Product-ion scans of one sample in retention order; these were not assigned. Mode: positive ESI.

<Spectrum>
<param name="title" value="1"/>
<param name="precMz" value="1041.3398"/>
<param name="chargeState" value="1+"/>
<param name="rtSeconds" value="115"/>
<MZ>807.240 702.173 701.168 574.126 573.121 552.152 552.074 551.139 529.162 485.078 467.057 464.090 463.086 446.081 445.075 423.092 336.046 335.039 313.057 295.046 279.081 151.036</MZ>
<int>13 32 99 23 89 18 5 88 5 16 24 19 100 5 22 42 10 81 49 39 43 11</int>
</Spectrum>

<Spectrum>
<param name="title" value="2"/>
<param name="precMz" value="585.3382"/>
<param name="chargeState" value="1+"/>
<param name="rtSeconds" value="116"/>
<MZ>585.339 342.163 341.160 336.143 331.136 279.081 273.064 245.186 220.079 219.076 193.097 159.121 158.118 149.071 123.092 114.092 102.092</MZ>
<int>31 10 40 3 16 11 3 5 3 32 20 9 100 8 9 38 5</int>
</Spectrum>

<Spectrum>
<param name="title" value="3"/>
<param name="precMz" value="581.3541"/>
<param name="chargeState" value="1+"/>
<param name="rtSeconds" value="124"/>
<MZ>581.354 337.179 319.171 245.190 238.094 237.087 237.064 219.080 193.097 193.061 175.053 159.121 158.117 114.092</MZ>
<int>38 3 6 8 7 66 4 5 7 8 5 7 100 33</int>
</Spectrum>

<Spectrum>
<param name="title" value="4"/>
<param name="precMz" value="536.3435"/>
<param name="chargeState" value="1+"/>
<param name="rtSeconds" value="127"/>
<MZ>536.344 293.169 292.165 245.185 220.079 219.076 159.121 158.117 114.092</MZ>
<int>39 9 38 8 12 86 9 100 33</int>
</Spectrum>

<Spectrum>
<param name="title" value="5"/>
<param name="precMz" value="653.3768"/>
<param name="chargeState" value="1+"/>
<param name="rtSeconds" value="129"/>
<MZ>653.375 409.196 193.097 176.090 175.086 173.081 159.121 158.117 155.070 114.092</MZ>
<int>31 6 6 3 33 5 10 100 8 42</int>
</Spectrum>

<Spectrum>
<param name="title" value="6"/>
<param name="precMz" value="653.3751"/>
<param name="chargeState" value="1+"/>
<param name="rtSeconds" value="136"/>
<MZ>653.373 409.204 217.109 193.099 176.092 175.087 159.123 158.117 155.072 114.092</MZ>
<int>29 9 3 3 3 32 9 100 8 42</int>
</Spectrum>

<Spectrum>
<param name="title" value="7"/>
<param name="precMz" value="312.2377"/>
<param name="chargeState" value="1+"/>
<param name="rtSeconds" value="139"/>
<MZ>312.237 237.087 193.097 166.100 165.114 165.104 158.118 149.071 133.088 124.095 123.092 114.092 108.070 106.065 103.076 89.061</MZ>
<int>4 3 16 3 6 7 5 18 5 4 100 4 4 4 17 6</int>
</Spectrum>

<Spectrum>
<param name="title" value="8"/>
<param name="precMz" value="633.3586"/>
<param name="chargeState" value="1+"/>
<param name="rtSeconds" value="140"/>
<MZ>633.359 389.181 217.110 173.081 159.121 158.117 155.070 114.092</MZ>
<int>38 14 5 10 9 100 29 40</int>
</Spectrum>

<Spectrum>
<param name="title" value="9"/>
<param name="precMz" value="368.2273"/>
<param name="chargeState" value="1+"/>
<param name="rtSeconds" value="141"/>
<MZ>348.132 347.134 323.176 261.134 260.052 239.093 218.111 217.107 173.083 158.120 155.070 152.090 151.087 149.073 129.056 123.092 114.092 111.046 108.081</MZ>
<int>10 6 6 9 9 32 11 79 18 14 16 26 100 6 5 11 23 9 11</int>
</Spectrum>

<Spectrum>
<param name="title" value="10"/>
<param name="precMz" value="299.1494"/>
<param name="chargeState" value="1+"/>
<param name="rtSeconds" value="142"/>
<MZ>151.086 149.071 124.095 124.076 123.092 108.068 106.065</MZ>
<int>28 4 9 3 100 6 7</int>
</Spectrum>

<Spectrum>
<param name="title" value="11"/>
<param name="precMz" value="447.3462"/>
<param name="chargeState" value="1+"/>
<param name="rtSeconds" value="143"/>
<MZ>341.165 319.075 302.069 301.059 217.110 194.103 193.097 175.089 173.082 168.123 167.118 167.083 155.072 150.076 149.109 149.071 123.092 122.085 114.093 110.072 103.076 89.061</MZ>
<int>5 10 4 37 14 11 69 16 5 5 100 10 15 4 14 74 18 5 4 8 4 10</int>
</Spectrum>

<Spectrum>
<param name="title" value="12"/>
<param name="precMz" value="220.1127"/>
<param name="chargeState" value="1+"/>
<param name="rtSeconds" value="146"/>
<MZ>220.114 201.101 176.088 175.085 174.084 173.081 158.078 157.075 156.073 155.070 131.059 130.058 129.055 113.049 112.047 111.044 103.064 102.063 101.060 89.060 84.053 83.050</MZ>
<int>17 12 15 100 21 20 14 94 29 44 10 10 21 23 25 54 7 6 13 8 7 17</int>
</Spectrum>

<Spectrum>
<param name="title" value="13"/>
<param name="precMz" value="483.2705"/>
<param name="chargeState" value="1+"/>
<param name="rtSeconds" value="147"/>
<MZ>249.159 168.085 167.081 149.071 83.086</MZ>
<int>12 10 100 14 20</int>
</Spectrum>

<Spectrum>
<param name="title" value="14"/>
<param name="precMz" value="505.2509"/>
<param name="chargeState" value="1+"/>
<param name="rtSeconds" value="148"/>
<MZ>309.041 290.155 289.152 240.092 239.089 145.075</MZ>
<int>4 4 24 12 100 4</int>
</Spectrum>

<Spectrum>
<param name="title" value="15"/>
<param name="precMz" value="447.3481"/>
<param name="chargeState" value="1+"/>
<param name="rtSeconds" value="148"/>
<MZ>319.069 301.059 273.065 229.038 193.097 149.071 123.092</MZ>
<int>33 100 3 5 3 6 4</int>
</Spectrum>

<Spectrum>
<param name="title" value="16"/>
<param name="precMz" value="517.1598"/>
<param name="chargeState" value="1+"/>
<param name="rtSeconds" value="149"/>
<MZ>320.073 319.069 302.062 301.059 273.064</MZ>
<int>5 33 15 100 4</int>
</Spectrum>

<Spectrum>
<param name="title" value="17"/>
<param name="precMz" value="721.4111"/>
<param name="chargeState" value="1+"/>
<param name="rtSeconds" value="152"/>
<MZ>721.410 477.233 217.107 173.081 159.121 158.117 155.070 114.092 111.044</MZ>
<int>25 4 5 7 9 100 29 40 5</int>
</Spectrum>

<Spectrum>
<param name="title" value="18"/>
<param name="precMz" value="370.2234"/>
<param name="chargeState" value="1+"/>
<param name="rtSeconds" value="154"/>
<MZ>370.223 325.139 298.137 297.135 289.217 248.139 222.160 219.077 217.110 173.081 161.117 158.117 155.118 149.071 147.103 133.086 123.092 117.091 114.092 103.076 100.076 89.060</MZ>
<int>13 12 9 33 11 15 7 16 6 9 7 52 100 35 13 14 70 15 32 34 21 24</int>
</Spectrum>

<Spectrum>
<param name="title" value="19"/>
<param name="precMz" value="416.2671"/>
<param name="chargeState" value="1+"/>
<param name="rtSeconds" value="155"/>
<MZ>416.268 371.209 354.201 353.199 235.099 223.099 191.073 179.073 165.058 148.105 147.101 147.047 135.047 121.032 109.032 104.079 103.076 95.016</MZ>
<int>4 7 3 12 8 6 7 10 3 5 57 21 33 3 9 6 100 6</int>
</Spectrum>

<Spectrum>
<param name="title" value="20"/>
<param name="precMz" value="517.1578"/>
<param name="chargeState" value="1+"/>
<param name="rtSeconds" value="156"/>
<MZ>320.073 319.070 302.062 301.059 89.061</MZ>
<int>4 32 15 100 3</int>
</Spectrum>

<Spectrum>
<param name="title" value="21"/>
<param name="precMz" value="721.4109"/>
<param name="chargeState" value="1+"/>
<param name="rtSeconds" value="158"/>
<MZ>721.410 477.230 217.107 173.081 159.121 158.118 155.070 136.076 114.092 111.044</MZ>
<int>23 4 5 8 9 100 27 4 40 3</int>
</Spectrum>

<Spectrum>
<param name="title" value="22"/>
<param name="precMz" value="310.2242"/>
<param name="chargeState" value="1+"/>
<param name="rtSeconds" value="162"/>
<MZ>283.155 266.169 265.166 248.139 211.108 193.100 181.062 149.073 147.049 135.092 123.093 114.092 103.076 100.076 99.044 75.100</MZ>
<int>4 18 100 11 4 4 4 5 6 5 3 4 5 10 10 6</int>
</Spectrum>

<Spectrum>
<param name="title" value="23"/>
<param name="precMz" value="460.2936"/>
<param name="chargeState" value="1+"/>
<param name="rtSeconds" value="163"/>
<MZ>460.293 415.235 397.225 235.099 192.079 191.128 191.073 179.073 165.060 149.071 147.101 147.047 135.047 123.092 121.032 114.092 109.033 104.080 103.076 95.016</MZ>
<int>6 4 7 8 3 3 16 14 4 3 34 21 12 13 3 6 4 6 100 7</int>
</Spectrum>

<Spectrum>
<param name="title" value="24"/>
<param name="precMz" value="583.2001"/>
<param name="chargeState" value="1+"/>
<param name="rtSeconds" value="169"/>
<MZ>304.098 303.095</MZ>
<int>16 100</int>
</Spectrum>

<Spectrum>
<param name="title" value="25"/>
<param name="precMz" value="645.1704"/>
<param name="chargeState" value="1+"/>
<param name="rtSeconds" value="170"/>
<MZ>384.079 383.076 366.068 365.065 209.033 192.026 191.023 181.038 163.028 158.118 145.017 119.002</MZ>
<int>3 17 19 100 18 5 100 17 66 4 7 7</int>
</Spectrum>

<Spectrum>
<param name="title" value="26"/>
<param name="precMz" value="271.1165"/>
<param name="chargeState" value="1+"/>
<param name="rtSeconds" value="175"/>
<MZ>271.119 262.116 241.092 229.104 219.079 203.097 197.069 191.157 186.224 184.061 181.080 170.083 155.072 149.071 124.097 124.076 123.092 114.091 108.069 106.066 103.077 95.017</MZ>
<int>100 5 3 3 8 2 2 1 2 1 3 1 1 5 2 5 27 4 1 2 1 3</int>
</Spectrum>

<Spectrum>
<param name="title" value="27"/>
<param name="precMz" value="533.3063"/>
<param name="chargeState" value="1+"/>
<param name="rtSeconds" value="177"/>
<MZ>533.307 386.245 385.243 194.101 193.097 177.112 175.086 149.071 147.101 133.086 121.076 107.070 104.079 103.076 90.063 89.060 87.045</MZ>
<int>20 3 14 11 98 14 6 12 37 49 4 3 6 100 3 65 5</int>
</Spectrum>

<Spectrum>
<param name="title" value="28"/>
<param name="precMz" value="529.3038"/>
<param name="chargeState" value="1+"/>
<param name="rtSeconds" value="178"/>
<MZ>191.073 165.058 148.048 147.101 147.047 145.068 135.047 121.032 117.091 109.032 104.079 103.076 95.016 89.060 87.045 77.006</MZ>
<int>13 6 4 15 49 4 5 7 4 5 6 100 32 5 3 8</int>
</Spectrum>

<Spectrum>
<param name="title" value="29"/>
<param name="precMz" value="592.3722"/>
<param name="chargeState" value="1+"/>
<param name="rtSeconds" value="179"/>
<MZ>592.373 529.301 235.099 192.076 191.073 179.073 165.058 159.101 148.105 147.101 147.047 145.068 135.047 133.086 121.032 117.093 104.079 103.076 95.016 89.060</MZ>
<int>10 3 13 3 22 4 6 3 3 36 39 3 3 3 6 4 6 100 12 5</int>
</Spectrum>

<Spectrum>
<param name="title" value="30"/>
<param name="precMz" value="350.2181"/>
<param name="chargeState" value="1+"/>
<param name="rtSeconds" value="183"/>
<MZ>334.157 333.154 271.117 227.091 218.110 217.107 199.096 185.081 181.086 174.084 173.081 156.074 155.070 135.080 131.070 129.055 111.044 101.060 99.044 87.045 83.050</MZ>
<int>8 37 7 18 14 100 8 9 9 4 43 5 35 4 3 12 29 4 5 5 5</int>
</Spectrum>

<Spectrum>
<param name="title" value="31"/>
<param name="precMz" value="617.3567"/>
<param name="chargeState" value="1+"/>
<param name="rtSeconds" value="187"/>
<MZ>259.107 235.099 217.107 191.073 165.058 155.070 149.071 148.049 147.101 147.047 145.068 135.047 133.086 123.092 121.032 117.091 104.079 103.076 95.016 89.060 87.045 77.006</MZ>
<int>4 3 4 17 9 4 9 4 18 56 4 3 4 8 8 6 6 100 36 9 4 6</int>
</Spectrum>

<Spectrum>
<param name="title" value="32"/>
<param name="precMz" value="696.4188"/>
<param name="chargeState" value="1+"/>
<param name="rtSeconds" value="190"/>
<MZ>235.099 191.073 165.058 148.048 147.101 147.047 145.068 133.086 121.032 117.091 115.076 104.079 103.076 95.016 89.060 87.045 77.006</MZ>
<int>8 22 6 3 30 47 3 5 5 7 3 5 100 18 8 5 4</int>
</Spectrum>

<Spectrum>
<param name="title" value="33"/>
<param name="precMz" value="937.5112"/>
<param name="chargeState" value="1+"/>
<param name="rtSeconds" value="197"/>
<MZ>937.510 217.107 173.081 159.121 158.117 155.070 114.091 111.044</MZ>
<int>10 5 7 8 100 31 41 5</int>
</Spectrum>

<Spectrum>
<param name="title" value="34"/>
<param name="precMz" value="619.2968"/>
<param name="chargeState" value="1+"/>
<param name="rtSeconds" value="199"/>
<MZ>513.233 403.197 365.170 297.134 261.133 259.107 255.133 233.128 219.076 217.107 215.117 213.102 193.097 173.081 155.070 150.075 149.071 123.092 111.044 107.072 103.076 89.060</MZ>
<int>12 17 27 20 8 42 25 24 17 53 23 17 41 24 51 9 100 94 17 10 13 10</int>
</Spectrum>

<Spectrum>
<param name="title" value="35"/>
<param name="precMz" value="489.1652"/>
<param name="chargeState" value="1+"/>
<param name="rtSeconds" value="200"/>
<MZ>489.165 362.120 361.116 317.090 291.075 274.067 273.064 255.053 252.083 251.080 207.054 181.038 163.028 145.017</MZ>
<int>69 7 33 5 10 5 38 8 11 100 5 6 27 6</int>
</Spectrum>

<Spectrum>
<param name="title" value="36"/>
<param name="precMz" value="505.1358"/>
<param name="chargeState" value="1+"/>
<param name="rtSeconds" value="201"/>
<MZ>505.136 378.091 377.089 376.082 355.083 315.052 306.039 290.039 289.036 288.029 272.029 271.026 267.052 245.047 245.011 179.000 176.985 167.118 160.989 149.071 123.092 116.963</MZ>
<int>100 20 95 8 9 15 14 13 80 68 10 59 34 19 12 63 6 19 7 9 35 8</int>
</Spectrum>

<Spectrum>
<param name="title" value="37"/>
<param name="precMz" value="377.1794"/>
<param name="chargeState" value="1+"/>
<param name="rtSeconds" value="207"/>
<MZ>261.133 218.110 217.107 199.096 174.084 173.081 161.081 156.074 155.070 129.055 111.044 103.076 101.060 100.048 99.044 89.060 83.050</MZ>
<int>9 5 40 5 3 30 5 3 47 6 18 5 18 6 100 6 4</int>
</Spectrum>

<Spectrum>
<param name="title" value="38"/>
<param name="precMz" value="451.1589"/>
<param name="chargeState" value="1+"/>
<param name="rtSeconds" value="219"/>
<MZ>451.158 433.206 405.274 320.185 261.133 249.148 247.165 237.087 229.154 219.076 217.107 177.127 173.081 158.117 155.070 115.095 114.091 111.044</MZ>
<int>100 3 5 2 4 4 3 2 6 14 12 6 11 3 17 4 64 4</int>
</Spectrum>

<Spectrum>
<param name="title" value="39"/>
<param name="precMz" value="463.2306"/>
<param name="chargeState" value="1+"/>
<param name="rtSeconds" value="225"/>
<MZ>463.230 447.293 403.148 315.142 313.117 273.101 271.156 268.083 249.087 219.076 217.107 187.089 173.081 163.027 161.071 155.070 149.071 123.092 114.092 111.044 103.076 89.060</MZ>
<int>100 2 2 1 1 2 1 10 6 3 1 1 2 1 1 3 3 8 2 2 1 1</int>
</Spectrum>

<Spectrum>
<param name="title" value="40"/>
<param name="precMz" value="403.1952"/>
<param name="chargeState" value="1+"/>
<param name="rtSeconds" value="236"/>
<MZ>403.192 359.169 187.096 156.073 155.070 129.055 127.075 115.075 111.044 83.050</MZ>
<int>15 3 21 10 100 7 6 3 16 9</int>
</Spectrum>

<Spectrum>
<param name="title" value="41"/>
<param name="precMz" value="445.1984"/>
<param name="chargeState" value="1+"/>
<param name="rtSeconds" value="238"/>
<MZ>445.197 323.113 297.135 271.155 150.074 149.071 147.101 124.095 123.092 108.068 106.065 103.076 89.060</MZ>
<int>3 5 9 7 3 35 6 9 100 7 6 27 5</int>
</Spectrum>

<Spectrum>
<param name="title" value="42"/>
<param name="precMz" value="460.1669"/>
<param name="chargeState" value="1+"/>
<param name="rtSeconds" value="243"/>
<MZ>289.036 271.026 249.041 246.065 245.067 244.066 222.053 205.016 189.048 181.043 180.043 179.000 167.053 167.035 158.048 155.070 145.022 111.044 85.065 83.050</MZ>
<int>13 5 9 3 18 100 4 4 12 3 19 8 5 6 5 26 8 6 6 4</int>
</Spectrum>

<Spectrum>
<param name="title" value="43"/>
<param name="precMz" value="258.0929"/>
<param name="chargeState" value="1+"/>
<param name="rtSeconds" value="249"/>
<MZ>258.093 236.099 236.079 207.054 203.075 194.070 189.043 181.038 163.028 159.049 156.073 155.070 137.053 127.075 119.002 113.060 111.044 83.050</MZ>
<int>100 2 3 16 2 9 5 3 11 4 5 60 2 3 3 2 6 4</int>
</Spectrum>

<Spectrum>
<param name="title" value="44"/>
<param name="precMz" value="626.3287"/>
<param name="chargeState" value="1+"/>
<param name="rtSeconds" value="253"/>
<MZ>582.273 581.270 475.207 433.206 365.171 303.134 261.134 260.111 259.107 241.097 231.113 217.107 213.102 193.097 175.050 173.081 156.074 155.070 149.071 129.055 111.044 83.050</MZ>
<int>25 56 10 11 12 17 6 14 88 6 19 21 9 17 7 28 11 100 12 6 24 7</int>
</Spectrum>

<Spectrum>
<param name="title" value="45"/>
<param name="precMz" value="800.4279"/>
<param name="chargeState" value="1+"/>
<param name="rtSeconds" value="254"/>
<MZ>693.346 650.308 649.306 605.291 477.234 434.210 433.206 389.180 323.176 262.136 261.133 218.110 217.107 174.087 173.081 156.074 155.070 129.055 111.044 89.060 83.050</MZ>
<int>4 9 25 3 7 15 59 10 4 4 24 6 65 4 34 9 100 6 16 5 4</int>
</Spectrum>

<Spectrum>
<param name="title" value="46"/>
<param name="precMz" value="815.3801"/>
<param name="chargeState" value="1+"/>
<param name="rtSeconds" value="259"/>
<MZ>581.270 434.210 433.206 389.180 365.170 303.133 261.133 259.107 218.110 217.107 215.118 213.102 193.097 175.087 175.050 173.081 156.074 155.070 149.071 129.055 111.044 83.050</MZ>
<int>7 5 24 11 22 6 9 33 5 48 6 14 27 6 6 49 9 100 23 6 22 6</int>
</Spectrum>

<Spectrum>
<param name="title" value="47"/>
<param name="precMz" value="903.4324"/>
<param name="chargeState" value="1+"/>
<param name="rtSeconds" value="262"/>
<MZ>649.307 434.209 433.206 389.180 365.170 261.133 260.111 259.107 218.110 217.107 215.118 213.102 193.097 175.087 175.050 173.081 156.074 155.070 149.071 129.055 111.044 83.050</MZ>
<int>8 5 18 5 16 10 5 28 5 38 5 13 25 6 6 30 9 100 22 6 18 7</int>
</Spectrum>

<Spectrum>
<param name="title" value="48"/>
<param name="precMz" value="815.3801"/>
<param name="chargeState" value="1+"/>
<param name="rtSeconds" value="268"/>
<MZ>433.207 389.180 365.170 303.133 261.133 260.111 259.107 231.113 218.110 217.107 215.118 213.102 193.097 175.087 175.050 173.081 156.074 155.070 149.071 129.055 111.044 83.050</MZ>
<int>21 10 22 6 7 6 39 9 6 49 5 11 26 5 7 52 9 100 19 7 25 6</int>
</Spectrum>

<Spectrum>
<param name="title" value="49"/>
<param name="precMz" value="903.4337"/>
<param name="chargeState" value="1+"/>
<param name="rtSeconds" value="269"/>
<MZ>649.307 433.207 389.180 365.170 303.133 261.133 260.111 259.107 231.113 218.110 217.107 213.102 193.097 175.087 175.050 173.081 156.074 155.070 149.071 129.055 111.044 83.050</MZ>
<int>6 17 5 15 5 9 5 32 7 4 34 10 21 5 5 29 9 100 17 6 19 7</int>
</Spectrum>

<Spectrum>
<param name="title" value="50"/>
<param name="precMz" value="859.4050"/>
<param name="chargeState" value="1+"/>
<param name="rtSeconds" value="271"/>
<MZ>605.276 433.206 389.180 365.170 303.134 261.133 259.107 231.116 219.076 217.107 213.102 193.097 175.086 173.081 156.076 155.070 149.071 129.055 128.071 127.075 111.044 83.050</MZ>
<int>5 11 11 11 6 10 21 5 6 36 7 24 8 38 9 100 19 5 4 5 20 6</int>
</Spectrum>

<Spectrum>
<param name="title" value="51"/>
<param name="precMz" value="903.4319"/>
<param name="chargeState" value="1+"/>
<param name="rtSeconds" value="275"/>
<MZ>649.305 434.210 433.206 365.170 303.134 261.133 260.111 259.107 231.112 218.111 217.107 213.102 193.097 175.087 175.050 173.081 156.076 155.070 149.071 129.055 111.044 83.050</MZ>
<int>7 5 19 18 6 10 5 33 7 5 38 8 22 5 5 32 9 100 20 6 19 6</int>
</Spectrum>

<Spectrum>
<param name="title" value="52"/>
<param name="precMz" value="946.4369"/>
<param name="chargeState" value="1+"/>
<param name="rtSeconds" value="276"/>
<MZ>433.206 408.176 365.170 261.133 259.107 255.133 236.103 219.076 217.107 198.076 193.100 192.076 173.081 156.074 155.070 149.071 129.055 128.071 111.044 107.070 100.076 83.050</MZ>
<int>14 17 14 10 18 13 8 24 38 7 15 19 28 9 100 29 6 23 21 6 5 6</int>
</Spectrum>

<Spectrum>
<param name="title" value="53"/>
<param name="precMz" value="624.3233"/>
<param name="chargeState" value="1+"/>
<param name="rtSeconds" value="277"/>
<MZ>545.258 434.210 433.206 389.181 329.159 261.133 226.043 225.043 218.110 217.107 175.096 173.081 156.073 155.070 147.101 129.054 114.063 113.060 111.044 103.076 89.060 83.050</MZ>
<int>4 9 35 6 15 13 5 20 5 43 8 28 9 89 6 4 8 100 15 18 5 4</int>
</Spectrum>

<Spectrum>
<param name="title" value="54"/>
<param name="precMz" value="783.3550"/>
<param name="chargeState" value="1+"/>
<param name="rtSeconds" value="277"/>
<MZ>783.354 618.282 617.279 433.206 402.184 401.179 365.169 273.097 259.107 229.111 217.107 213.102 193.097 185.081 173.081 156.074 155.070 149.071 129.055 111.044 101.060 83.050</MZ>
<int>13 9 25 18 7 25 11 28 19 12 46 10 15 15 57 8 100 23 18 51 8 11</int>
</Spectrum>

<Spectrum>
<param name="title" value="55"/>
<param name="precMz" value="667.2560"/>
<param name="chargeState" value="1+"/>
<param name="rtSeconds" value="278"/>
<MZ>667.258 623.266 519.193 501.184 493.215 433.207 389.180 261.132 251.058 227.022 225.042 219.076 217.107 200.240 195.050 173.081 155.070 147.101 133.088 111.044 103.076 89.060</MZ>
<int>100 1 2 1 2 2 2 1 1 2 9 4 6 1 1 6 13 2 1 2 6 2</int>
</Spectrum>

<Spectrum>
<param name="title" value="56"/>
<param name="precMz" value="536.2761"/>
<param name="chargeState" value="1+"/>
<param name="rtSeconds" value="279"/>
<MZ>536.284 463.195 363.106 319.116 295.084 253.164 251.062 227.043 227.025 226.047 225.043 217.110 173.081 155.070 149.071 147.101 133.088 123.092 113.060 111.044 103.076 89.060</MZ>
<int>23 10 19 8 5 7 9 6 18 22 100 14 16 33 8 16 8 6 8 11 44 14</int>
</Spectrum>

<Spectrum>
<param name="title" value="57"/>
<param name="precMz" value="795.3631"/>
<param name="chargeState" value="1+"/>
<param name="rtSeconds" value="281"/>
<MZ>649.306 434.209 433.206 390.183 389.180 345.154 261.133 259.107 218.110 217.107 199.096 174.084 173.081 156.073 155.070 129.055 127.075 111.044 101.060 83.050</MZ>
<int>5 5 20 3 14 3 4 8 4 42 4 4 57 7 100 6 3 20 3 6</int>
</Spectrum>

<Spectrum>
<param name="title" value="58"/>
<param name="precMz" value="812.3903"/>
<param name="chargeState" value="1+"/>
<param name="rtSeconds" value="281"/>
<MZ>797.369 649.306 605.280 561.253 434.210 433.206 390.183 389.180 345.154 261.133 259.107 218.110 217.107 199.096 174.084 173.081 156.074 155.070 129.055 111.044 101.060 83.050</MZ>
<int>5 6 4 4 7 30 3 16 5 5 6 6 54 4 6 63 7 100 6 20 4 4</int>
</Spectrum>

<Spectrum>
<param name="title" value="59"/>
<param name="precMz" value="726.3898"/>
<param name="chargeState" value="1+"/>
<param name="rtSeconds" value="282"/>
<MZ>726.388 649.305 434.209 433.206 403.196 389.180 261.133 249.133 218.114 217.107 188.100 187.096 173.081 161.081 156.073 155.070 143.070 129.055 115.075 111.044 103.076 83.050</MZ>
<int>6 6 12 62 16 8 15 14 4 47 5 52 28 16 9 100 17 9 9 31 5 7</int>
</Spectrum>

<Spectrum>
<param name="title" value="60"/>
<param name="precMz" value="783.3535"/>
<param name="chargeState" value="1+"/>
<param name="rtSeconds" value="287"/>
<MZ>783.354 617.280 433.207 402.183 401.180 365.170 259.107 231.112 229.107 217.107 213.102 193.097 185.081 175.050 173.081 156.074 155.070 149.071 129.055 111.044 101.060 83.050</MZ>
<int>10 16 9 9 42 24 42 11 11 44 13 25 24 8 55 8 100 22 21 51 9 11</int>
</Spectrum>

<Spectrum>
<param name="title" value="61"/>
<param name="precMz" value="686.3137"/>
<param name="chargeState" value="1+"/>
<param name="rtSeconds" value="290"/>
<MZ>670.289 669.286 477.232 435.175 433.207 390.184 389.180 325.139 281.113 263.102 261.133 237.087 220.079 219.076 218.110 217.107 173.081 156.074 155.070 129.055 111.044 83.050</MZ>
<int>8 20 9 9 14 6 26 8 14 6 21 7 10 73 6 53 39 9 100 5 20 6</int>
</Spectrum>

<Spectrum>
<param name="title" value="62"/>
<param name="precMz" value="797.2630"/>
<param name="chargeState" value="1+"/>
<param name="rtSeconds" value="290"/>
<MZ>577.217 472.158 471.153 433.207 362.120 361.117 317.091 291.075 273.064 255.053 252.083 251.080 217.107 173.081 163.028 155.070 87.045</MZ>
<int>3 5 22 4 15 100 6 5 19 4 8 80 6 4 9 16 6</int>
</Spectrum>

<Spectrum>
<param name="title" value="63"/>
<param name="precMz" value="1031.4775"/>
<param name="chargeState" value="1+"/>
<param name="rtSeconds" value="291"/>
<MZ>649.306 581.269 433.207 389.180 365.170 303.133 261.133 259.107 231.113 217.107 213.102 193.097 175.087 175.050 173.081 156.074 155.070 149.071 129.055 127.075 111.044 83.050</MZ>
<int>5 5 16 9 14 4 7 29 5 39 13 20 6 8 40 9 100 15 7 5 20 6</int>
</Spectrum>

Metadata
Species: Homo sapiens
Acquired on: Q Exactive
Preparation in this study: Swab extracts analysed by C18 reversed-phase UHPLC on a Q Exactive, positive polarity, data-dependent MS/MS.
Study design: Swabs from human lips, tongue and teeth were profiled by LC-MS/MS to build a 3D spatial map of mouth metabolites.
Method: C18 RP-UHPLC, Q Exactive, positive mode
Material: mouth swab
Study: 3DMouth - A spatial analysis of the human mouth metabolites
